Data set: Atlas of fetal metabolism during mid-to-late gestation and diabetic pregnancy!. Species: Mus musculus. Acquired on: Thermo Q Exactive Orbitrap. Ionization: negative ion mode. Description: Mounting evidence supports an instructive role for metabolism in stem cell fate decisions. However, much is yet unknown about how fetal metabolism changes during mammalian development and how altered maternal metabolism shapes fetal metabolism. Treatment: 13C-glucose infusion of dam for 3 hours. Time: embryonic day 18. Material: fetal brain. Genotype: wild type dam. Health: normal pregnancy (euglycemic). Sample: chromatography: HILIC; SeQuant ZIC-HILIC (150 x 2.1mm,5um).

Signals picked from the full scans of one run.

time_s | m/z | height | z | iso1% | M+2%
165 | 187.107 | 2.7e4 | - | - | -
165 | 276.053 | 1.7e4 | - | - | -
165 | 125.898 | 1.4e4 | - | - | -
165 | 212.021 | 1.2e4 | - | - | -
165 | 99.080 | 9.7e3 | - | - | -
168 | 177.021 | 1.2e5 | 1 | 8 | -
168 | 188.937 | 6.0e4 | - | - | -
168 | 312.009 | 4.6e4 | - | - | -
168 | 272.017 | 4.0e4 | - | - | -
168 | 199.016 | 3.8e4 | - | - | -
168 | 206.948 | 2.6e4 | - | - | -
168 | 204.031 | 2.2e4 | - | - | -
168 | 138.054 | 2.0e4 | - | - | -
168 | 160.947 | 1.5e4 | - | - | -
168 | 258.144 | 1.5e4 | - | - | -
168 | 358.139 | 1.2e4 | - | - | -
168 | 174.953 | 1.1e4 | - | - | -
168 | 251.163 | 1.1e4 | - | - | -
168 | 122.070 | 1.1e4 | - | - | -
171 | 113.034 | 1.7e5 | - | - | -
171 | 172.956 | 1.6e5 | - | - | -
171 | 377.139 | 7.2e4 | - | - | -
171 | 217.117 | 6.1e4 | - | - | -
171 | 138.939 | 2.3e4 | - | - | -
171 | 151.005 | 2.2e4 | - | - | -
171 | 377.980 | 1.6e4 | - | - | -
171 | 255.046 | 1.4e4 | - | - | -
171 | 278.112 | 1.3e4 | - | - | -
171 | 172.140 | 1.0e4 | - | - | -
171 | 158.116 | 1.0e4 | - | - | -
175 | 192.031 | 3.7e4 | - | - | -
175 | 220.934 | 2.8e4 | - | - | -
175 | 173.956 | 1.8e4 | - | - | -
175 | 327.983 | 1.5e4 | - | - | -
175 | 217.002 | 1.4e4 | - | - | -
175 | 134.971 | 1.4e4 | - | - | -
175 | 226.952 | 1.2e4 | - | - | -
175 | 288.056 | 1.1e4 | - | - | -
178 | 162.021 | 1.5e5 | 1 | 8 | 15
178 | 133.990 | 3.6e4 | - | - | -
178 | 397.170 | 3.6e4 | - | - | -
178 | 167.044 | 2.5e4 | - | - | -
178 | 284.087 | 2.2e4 | - | - | -
178 | 152.044 | 2.0e4 | - | - | -
178 | 160.096 | 1.9e4 | - | - | -
178 | 168.997 | 1.8e4 | - | - | -
178 | 166.038 | 1.2e4 | - | - | -
178 | 209.028 | 9.6e3 | - | - | -
178 | 129.037 | 9.6e3 | - | - | -
181 | 182.933 | 7.3e4 | - | - | -
181 | 290.061 | 6.1e4 | - | - | -
181 | 197.961 | 5.2e4 | - | - | -
181 | 255.087 | 4.3e4 | - | - | -
181 | 252.086 | 4.2e4 | - | - | -
181 | 263.042 | 3.4e4 | - | - | -
181 | 460.190 | 3.1e4 | - | - | -
181 | 249.048 | 2.5e4 | - | - | -
181 | 164.984 | 2.1e4 | - | - | -
181 | 232.923 | 1.8e4 | - | - | -
181 | 292.138 | 1.7e4 | - | - | -
181 | 199.958 | 1.6e4 | - | - | -
181 | 138.985 | 1.6e4 | - | - | -
181 | 465.195 | 1.4e4 | - | - | -
181 | 210.042 | 1.3e4 | - | - | -
181 | 89.050 | 1.2e4 | - | - | -
184 | 227.065 | 1.9e5 | 1 | 11 | -
184 | 194.904 | 8.1e4 | - | - | -
184 | 158.044 | 2.7e4 | - | - | -
184 | 186.148 | 1.7e4 | - | - | -
184 | 175.059 | 1.5e4 | - | - | -
184 | 320.893 | 1.5e4 | - | - | -
184 | 226.046 | 1.3e4 | - | - | -
184 | 203.000 | 1.3e4 | - | - | -
184 | 325.105 | 1.3e4 | - | - | -
184 | 277.117 | 1.2e4 | - | - | -
184 | 265.039 | 1.2e4 | - | - | -
184 | 310.085 | 1.0e4 | - | - | -
187 | 182.955 | 7.2e4 | - | - | -
187 | 218.093 | 4.3e4 | - | - | -
187 | 222.075 | 4.1e4 | - | - | -
187 | 310.114 | 3.0e4 | - | - | -
187 | 182.981 | 2.7e4 | - | - | -
187 | 215.102 | 2.7e4 | - | - | -
187 | 281.087 | 2.1e4 | - | - | -
187 | 438.152 | 1.8e4 | - | - | -
187 | 162.066 | 1.6e4 | - | - | -
187 | 314.133 | 1.5e4 | - | - | -
187 | 257.923 | 1.1e4 | - | - | -
187 | 434.211 | 9.6e3 | - | - | -
190 | 446.175 | 1.5e5 | 1 | 20 | -
190 | 182.990 | 8.1e4 | - | - | -
190 | 146.080 | 4.3e4 | - | - | -
190 | 298.911 | 3.4e4 | - | - | -
190 | 223.074 | 3.3e4 | - | - | -
190 | 111.007 | 2.7e4 | - | - | -
190 | 182.044 | 2.1e4 | - | - | -
190 | 106.039 | 2.1e4 | - | - | -
190 | 230.138 | 1.4e4 | - | - | -
190 | 429.126 | 1.3e4 | - | - | -
190 | 392.029 | 1.2e4 | - | - | -
190 | 225.075 | 1.2e4 | - | - | -
190 | 186.039 | 1.0e4 | - | - | -
190 | 235.952 | 1.0e4 | - | - | -
194 | 149.045 | 7.3e4 | - | - | -
194 | 182.971 | 6.6e4 | - | - | -
194 | 218.136 | 6.3e4 | - | - | -
194 | 163.069 | 5.5e4 | - | - | -
194 | 459.193 | 3.9e4 | - | - | -
194 | 184.987 | 2.9e4 | - | - | -
194 | 346.047 | 1.9e4 | - | - | -
194 | 182.995 | 1.8e4 | - | - | -
194 | 100.039 | 1.7e4 | - | - | -
194 | 278.039 | 1.5e4 | - | - | -
194 | 217.072 | 1.4e4 | - | - | -
194 | 237.053 | 1.2e4 | - | - | -
194 | 422.033 | 1.0e4 | - | - | -
194 | 303.079 | 1.0e4 | - | - | -
194 | 125.898 | 9.9e3 | - | - | -
197 | 429.188 | 1.2e5 | 1 | 17 | -
197 | 163.016 | 1.1e5 | - | - | -
197 | 322.075 | 8.1e4 | - | - | -
197 | 262.065 | 8.0e4 | 1 | 13 | -
197 | 184.966 | 6.2e4 | - | - | -
197 | 218.112 | 6.1e4 | - | - | -
197 | 198.952 | 5.7e4 | - | - | -
197 | 309.110 | 5.3e4 | - | - | -
197 | 218.110 | 4.3e4 | - | - | -
197 | 254.078 | 3.1e4 | - | - | -
197 | 218.116 | 2.4e4 | - | - | -
197 | 171.076 | 2.3e4 | - | - | -
197 | 136.005 | 2.0e4 | - | - | -
197 | 407.144 | 1.9e4 | - | - | -
197 | 184.968 | 1.8e4 | - | - | -
197 | 111.031 | 1.6e4 | - | - | -
197 | 481.174 | 1.6e4 | - | - | -
197 | 197.956 | 1.6e4 | - | - | -
197 | 218.119 | 1.4e4 | - | - | -
197 | 199.034 | 1.4e4 | - | - | -
197 | 379.169 | 1.2e4 | - | - | -
197 | 208.027 | 1.1e4 | - | - | -
197 | 96.991 | 1.1e4 | - | - | -
200 | 281.097 | 1.7e5 | 1 | 9 | -
200 | 212.000 | 9.7e4 | - | - | -
200 | 132.010 | 8.6e4 | - | - | -
200 | 115.002 | 8.5e4 | - | - | -
200 | 400.051 | 4.4e4 | - | - | -
200 | 456.232 | 2.9e4 | - | - | -
200 | 182.929 | 2.7e4 | - | - | -
200 | 321.078 | 2.4e4 | - | - | -
200 | 445.197 | 1.9e4 | - | - | -
200 | 114.956 | 1.6e4 | - | - | -
200 | 392.117 | 1.5e4 | - | - | -
200 | 88.010 | 1.2e4 | - | - | -
200 | 255.096 | 1.2e4 | - | - | -
200 | 382.126 | 1.1e4 | - | - | -
203 | 392.066 | 1.3e5 | - | - | -
203 | 215.065 | 1.1e5 | 1 | 19 | -
203 | 188.054 | 8.5e4 | - | - | -
203 | 182.936 | 8.4e4 | - | - | -
203 | 218.068 | 6.3e4 | - | - | -
203 | 218.090 | 5.7e4 | - | - | -
203 | 218.139 | 5.7e4 | - | - | -
203 | 451.170 | 4.6e4 | - | - | -
203 | 258.919 | 3.7e4 | - | - | -
203 | 276.930 | 3.1e4 | - | - | -
203 | 256.057 | 2.9e4 | - | - | -
203 | 219.099 | 2.6e4 | - | - | -
203 | 179.033 | 2.5e4 | - | - | -
203 | 485.196 | 2.3e4 | - | - | -
203 | 151.010 | 1.9e4 | - | - | -
203 | 236.003 | 1.4e4 | - | - | -
203 | 411.087 | 1.3e4 | - | - | -
203 | 195.031 | 1.3e4 | - | - | -
203 | 244.128 | 1.3e4 | - | - | -
203 | 399.055 | 1.2e4 | - | - | -
203 | 259.012 | 1.2e4 | - | - | -
203 | 189.130 | 1.1e4 | - | - | -
203 | 173.091 | 1.1e4 | - | - | -
203 | 256.075 | 9.3e3 | - | - | -
203 | 344.057 | 9.2e3 | - | - | -
207 | 266.088 | 5.0e4 | - | - | -
207 | 257.076 | 4.1e4 | - | - | -
207 | 207.085 | 2.8e4 | - | - | -
207 | 243.079 | 2.7e4 | - | - | -
207 | 218.080 | 2.3e4 | - | - | -
207 | 77.013 | 1.5e4 | - | - | -
207 | 640.274 | 1.2e4 | - | - | -
207 | 126.029 | 1.1e4 | - | - | -
210 | 73.028 | 1.3e5 | - | - | -
210 | 144.028 | 7.7e4 | - | - | -
210 | 180.039 | 6.6e4 | - | - | -
210 | 256.092 | 3.1e4 | - | - | -
210 | 225.086 | 1.6e4 | - | - | -
210 | 218.059 | 1.6e4 | - | - | -
210 | 410.039 | 1.4e4 | - | - | -
210 | 435.195 | 1.3e4 | - | - | -
210 | 109.039 | 1.2e4 | - | - | -
210 | 107.048 | 1.1e4 | - | - | -
210 | 165.054 | 9.8e3 | - | - | -
213 | 180.032 | 1.0e5 | - | - | -
